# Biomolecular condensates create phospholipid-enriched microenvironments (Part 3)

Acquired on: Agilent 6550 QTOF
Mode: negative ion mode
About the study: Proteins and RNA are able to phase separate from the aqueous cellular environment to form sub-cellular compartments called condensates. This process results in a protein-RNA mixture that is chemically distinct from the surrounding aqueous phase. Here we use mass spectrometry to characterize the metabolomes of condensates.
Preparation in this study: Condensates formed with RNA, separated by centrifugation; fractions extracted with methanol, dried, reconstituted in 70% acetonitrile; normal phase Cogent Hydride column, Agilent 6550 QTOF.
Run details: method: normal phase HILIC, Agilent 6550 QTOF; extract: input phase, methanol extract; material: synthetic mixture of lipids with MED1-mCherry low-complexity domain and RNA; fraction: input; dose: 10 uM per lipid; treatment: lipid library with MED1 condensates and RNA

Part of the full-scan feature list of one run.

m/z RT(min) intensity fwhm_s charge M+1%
372.005 9.20 7.2e3 10 - -
1101.073 9.20 7.1e3 6 - -
537.018 9.20 7.0e3 26 - -
524.042 9.20 6.3e3 27 - -
1105.067 9.20 6.1e3 4 - -
464.980 9.21 1.9e4 11 - -
183.004 9.21 1.3e4 15 - -
546.960 9.21 9.2e3 9 - -
250.012 9.21 9.0e3 16 - -
457.014 9.21 8.6e3 50 - -
204.992 9.21 7.5e3 12 - -
302.009 9.23 1.2e4 20 - -
227.040 9.23 1.1e4 52 - -
892.960 9.23 1.0e4 11 - -
451.018 9.23 8.6e3 14 - -
275.004 9.23 8.2e3 15 - -
381.008 9.23 7.5e3 9 - -
270.011 9.23 7.0e3 8 - -
535.014 9.23 6.4e3 6 - -
157.001 9.25 1.8e4 74 - -
890.963 9.25 1.1e4 13 - -
115.077 9.25 9.9e3 51 - -
307.008 9.25 9.4e3 18 - -
248.582 9.25 9.3e3 24 - -
528.957 9.25 8.4e3 8 - -
287.012 9.25 8.1e3 6 - -
258.014 9.25 8.0e3 7 - -
241.005 9.25 7.9e3 9 - -
738.977 9.25 7.1e3 10 - -
358.054 9.25 7.0e3 7 - -
308.012 9.25 6.2e3 8 - -
117.928 9.26 2.0e4 67 - -
385.004 9.26 1.1e4 52 - -
304.068 9.26 1.0e4 6 - -
523.005 9.26 8.5e3 14 - -
300.013 9.26 7.8e3 9 - -
154.949 9.28 3.3e4 119 - -
369.060 9.28 3.1e4 27 - -
373.004 9.28 1.5e4 12 - -
650.090 9.28 1.3e4 18 - -
